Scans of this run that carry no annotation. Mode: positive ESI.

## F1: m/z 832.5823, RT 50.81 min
814.5638 118
773.5680 96
772.5671 312
771.6550 83
648.6479 40
647.5424 194
503.2188 22
355.0544 93
281.1152 24
184.0191 999

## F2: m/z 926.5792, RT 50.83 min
908.7780 999
890.5902 127
867.6519 468
866.6354 395
850.6038 130
651.7219 168
578.3628 108
537.6390 107
509.4410 128
478.3828 176

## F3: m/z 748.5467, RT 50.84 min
731.5281 20
730.5801 487
689.5331 211
688.5276 223
565.5172 48
564.5292 40
496.3514 33
492.3497 21
184.0119 999

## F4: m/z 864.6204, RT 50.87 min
846.5610 221
829.2134 42
807.5735 43
806.6818 999
805.5498 68
804.6075 158
801.5007 85
681.5436 48
679.5990 358
651.5165 84

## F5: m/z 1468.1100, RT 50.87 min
186.0777 101
185.0769 221
184.0732 999
124.9998 43

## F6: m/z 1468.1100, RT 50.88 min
1409.0334 100
918.7059 58
749.6624 139
748.6742 127
747.6677 103
736.6218 279
735.6304 683
734.6332 999
733.6504 779
732.6902 295

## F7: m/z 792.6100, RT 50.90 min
774.5642 207
734.5862 330
733.5643 182
651.5713 999
650.5820 108
623.5966 146
607.5892 288
606.6156 44
522.3516 54
184.0016 238

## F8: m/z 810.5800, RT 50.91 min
187.0808 42
186.0775 230
185.0768 269
184.0731 999
124.9998 38

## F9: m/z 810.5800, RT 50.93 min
792.6106 53
728.6072 103
669.5548 103
625.5692 99
611.6302 61
262.0659 29
187.0502 44
185.9961 224
184.9614 309
184.0059 999

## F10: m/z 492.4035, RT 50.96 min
467.1552 32
368.1991 41
335.3424 36
265.7723 34
185.2318 31
184.0731 999
149.0233 246
146.8612 33
136.0962 32
104.1074 48

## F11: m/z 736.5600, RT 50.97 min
187.0810 92
186.0776 390
185.0769 360
184.0733 999
124.9998 28

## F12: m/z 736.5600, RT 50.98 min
718.5848 30
677.5830 70
187.9876 24
186.9582 120
185.9910 512
184.9590 450
183.9741 999

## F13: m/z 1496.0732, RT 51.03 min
1437.1050 162
1130.0790 406
790.6951 106
778.7189 84
764.6396 999
763.7595 177
762.6691 67
748.6516 430
746.7704 182
732.5880 888

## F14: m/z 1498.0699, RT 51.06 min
1439.1113 251
1132.5288 190
1131.5165 436
766.6177 999
765.7297 296
764.6583 291
748.6967 179
734.5305 188
733.6552 283
732.6873 550

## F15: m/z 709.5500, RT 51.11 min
187.0810 38
186.0776 297
185.0770 360
184.0733 999
124.9998 34

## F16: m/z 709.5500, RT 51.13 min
691.5295 38
664.5813 21
650.4127 23
186.9927 62
185.9955 362
185.0072 402
184.0417 999

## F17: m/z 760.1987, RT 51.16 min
701.4907 67
700.5298 109
445.0857 444
429.0500 305
371.0473 999
355.0169 901
341.0049 72
281.0107 64
266.9562 126
183.9871 662

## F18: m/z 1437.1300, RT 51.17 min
917.5947 30
916.7277 57
915.6476 999
915.0305 64
746.6283 101
733.6979 81
732.5819 913
719.6598 47
705.6210 623
704.5766 43

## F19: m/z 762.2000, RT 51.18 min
744.6486 447
703.5945 381
702.5422 743
447.1053 347
373.0777 642
371.0810 589
357.0513 498
356.0549 352
355.0607 563
184.0012 999

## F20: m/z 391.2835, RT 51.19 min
279.9890 21
279.1483 980
261.0635 233
167.0182 206
148.9908 999
113.1025 334

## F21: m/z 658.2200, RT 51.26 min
313.0954 37
312.0988 27
311.0982 49
239.0756 412
238.0797 300
237.0790 999
163.0604 73

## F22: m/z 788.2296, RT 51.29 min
744.4629 57
647.4930 151
646.4890 583
645.4828 46
625.5095 40
624.5079 153
185.0774 48
184.0733 999
164.0081 255
120.9663 161

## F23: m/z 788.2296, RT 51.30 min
770.5667 95
745.4703 296
744.5176 999
729.5319 100
728.4833 119
664.5264 79
647.5369 452
646.5107 858
603.5477 716
183.9640 219

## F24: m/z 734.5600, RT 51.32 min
186.0871 116
185.0750 307
184.0558 999

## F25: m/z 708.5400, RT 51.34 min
186.0776 121
185.0768 260
184.0731 999
124.9998 30

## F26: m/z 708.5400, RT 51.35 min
186.0330 164
185.0488 298
184.0681 999

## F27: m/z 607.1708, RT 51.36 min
385.0821 869
311.0459 746
267.2657 53
266.2588 87
265.2320 80
237.0235 999
207.0127 58
183.9982 87
162.9799 826
132.9551 75

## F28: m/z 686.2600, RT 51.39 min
626.5792 104
609.1675 999
562.4940 182
431.1787 352
430.1661 201
429.1504 225
371.1546 377
356.1418 112
355.1576 262
184.0897 146

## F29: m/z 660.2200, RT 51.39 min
313.0946 79
312.0977 28
241.0723 128
240.0769 232
239.0758 999
238.0796 505
237.0791 880
184.0728 55
165.0569 33
163.0603 70

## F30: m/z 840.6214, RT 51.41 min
822.6691 31
782.5837 168
699.5638 248
655.5765 999
654.7723 31

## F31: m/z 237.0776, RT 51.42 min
237.0793 999
223.0637 84
207.0686 19
207.0321 8
195.0361 242
152.9892 10
134.9788 33
116.9682 327

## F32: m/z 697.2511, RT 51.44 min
679.5403 65
612.5899 59
573.4755 135
551.4939 253
454.2553 62
315.1893 55
185.0767 124
184.0729 999
183.9501 64
146.9815 701

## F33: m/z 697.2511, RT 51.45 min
679.5403 175
651.5708 37
638.3972 62
637.5714 39
574.4785 41
573.5179 999
572.5269 319
571.7143 160
551.6381 96
184.0793 93

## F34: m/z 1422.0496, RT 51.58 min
1403.9713 332
1363.0157 135
915.7266 127
783.8129 82
782.7457 87
732.6660 999
706.6185 93
690.4874 804
670.4105 83
640.7716 140

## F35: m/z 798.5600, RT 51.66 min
781.5476 58
780.5663 999
739.5411 439
738.5682 576
615.5601 101
614.5815 139
613.5981 37
496.3655 52
478.3082 56
183.9925 855

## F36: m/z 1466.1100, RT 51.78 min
1407.2677 52
917.7653 41
916.7113 57
915.6908 29
748.6366 81
747.6493 122
746.6786 76
734.6326 622
733.6566 999
732.6663 645

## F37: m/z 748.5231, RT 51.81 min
730.5343 202
689.5231 73
688.5214 82
607.5148 45
388.8477 48
388.2225 999
361.2612 237
184.0273 104

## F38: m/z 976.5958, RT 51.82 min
959.7288 231
958.7234 999
918.6573 165
917.7750 556
916.5381 208
915.0781 205
848.9290 226
805.6671 220
734.6230 185
481.4366 166

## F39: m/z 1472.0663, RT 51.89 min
1455.1183 613
1413.9907 323
1386.1042 388
782.6510 799
765.7061 323
741.6044 750
733.6265 378
732.6166 344
706.6256 597
690.4874 999

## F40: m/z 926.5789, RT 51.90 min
909.4749 109
908.6672 999
867.6162 299
866.9059 140
863.8344 119
828.7394 108
826.7083 147
798.6024 206
672.3790 116
378.2481 144

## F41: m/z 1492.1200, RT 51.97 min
1433.2223 117
773.6289 157
760.6006 610
759.6252 999
758.6525 582
747.6418 144
746.5936 86
734.5834 482
733.5890 924
732.5950 562

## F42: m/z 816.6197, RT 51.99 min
798.7015 111
758.6270 372
757.5923 34
756.5815 37
675.5510 999
631.5753 366
630.5869 27
629.6199 28
183.9931 126

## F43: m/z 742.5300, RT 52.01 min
601.5102 394
600.5095 40
559.4683 38
315.2801 118
314.2766 239
313.2739 144
184.0731 999
146.9819 88
119.0860 41
95.0858 46

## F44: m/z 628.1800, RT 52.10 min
357.0674 21
311.0992 21
239.0757 438
238.0796 276
237.0791 999
225.0586 20
223.0632 39

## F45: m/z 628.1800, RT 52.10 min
611.0507 106
579.0815 53
342.3175 28
341.2672 117
313.0511 124
312.0722 68
311.0710 125
239.0129 529
238.0072 367
237.0181 999

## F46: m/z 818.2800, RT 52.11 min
755.2635 320
741.1506 534
677.6543 160
676.6298 263
503.1111 999
445.1885 281
429.1072 498
371.0744 249
355.0756 241
281.0305 333

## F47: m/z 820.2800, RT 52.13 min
761.5693 417
757.2542 389
743.2241 753
521.2074 233
505.1246 999
504.1338 296
503.1240 388
447.1768 200
431.1249 374
281.0716 265

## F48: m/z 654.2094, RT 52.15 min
637.4838 223
636.4432 791
635.6018 466
609.5505 264
608.4780 223
594.4785 429
387.2296 187
355.1062 141
237.0536 467
183.9951 999

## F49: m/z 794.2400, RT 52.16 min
759.2062 343
745.1232 999
652.6042 216
507.1283 273
506.1523 198
505.1461 278
433.1160 109
431.1065 166
357.0883 110
184.0513 118

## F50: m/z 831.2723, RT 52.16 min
772.4964 64
771.4942 117
648.5035 511
647.4994 999
626.5239 72
625.5168 180
339.2891 57
185.0766 47
184.0731 882
146.9817 783

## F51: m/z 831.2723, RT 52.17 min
812.5975 28
772.5208 464
771.5515 999
648.5507 79
647.5684 147
184.0101 31

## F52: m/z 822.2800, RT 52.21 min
804.5978 469
763.5457 695
762.5352 999
759.2024 510
745.2069 989
507.0905 676
506.0908 586
505.0995 758
431.0694 474
183.9742 717

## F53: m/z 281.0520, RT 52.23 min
265.1218 78
264.0537 77
263.2329 999
245.2255 185
237.2217 79
235.2474 103
223.2120 99
221.2098 194
207.1232 86
151.0943 70

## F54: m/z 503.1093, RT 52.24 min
415.0367 383
359.0286 191
344.9763 461
341.0179 153
326.9656 124
299.0619 745
281.0512 624
221.0841 211
167.0554 208
149.0449 999

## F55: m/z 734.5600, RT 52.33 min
186.0274 109
185.0287 235
184.0559 999

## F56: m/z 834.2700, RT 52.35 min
816.6736 133
815.7977 43
775.6294 57
774.5509 151
773.6747 66
649.6587 293
446.4237 81
355.1625 52
185.0494 75
184.0326 999

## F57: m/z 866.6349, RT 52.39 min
848.5277 447
808.7051 477
807.5865 131
806.7439 151
790.5984 97
784.6866 92
781.6340 120
725.6472 132
681.5941 999
184.0156 85

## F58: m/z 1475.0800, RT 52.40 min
941.7772 999
773.6663 58
772.7917 80
758.5693 850
755.7648 58
742.9507 62
731.8022 59
718.6814 77
717.6521 604
716.6464 127

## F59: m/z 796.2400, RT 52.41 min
737.4573 73
613.4805 173
575.5023 25
198.0890 62
185.0771 46
184.0733 999
162.9558 108
125.0003 26

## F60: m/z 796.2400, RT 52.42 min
796.2413 999
761.2472 109
747.1963 310
737.5054 720
736.5361 66
509.1197 53
508.0981 54
507.1168 95
433.1014 53
183.9855 79

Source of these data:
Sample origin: Mus musculus
Mass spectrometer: LTQ Orbitrap Velos
Preparation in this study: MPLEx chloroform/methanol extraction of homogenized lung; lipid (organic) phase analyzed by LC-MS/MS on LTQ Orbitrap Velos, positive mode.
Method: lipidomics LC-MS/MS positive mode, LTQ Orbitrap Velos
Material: lung
Time: 2 days
Dataset: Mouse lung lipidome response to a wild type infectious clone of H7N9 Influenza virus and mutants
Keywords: omics, lipidomics, H7N9
MassIVE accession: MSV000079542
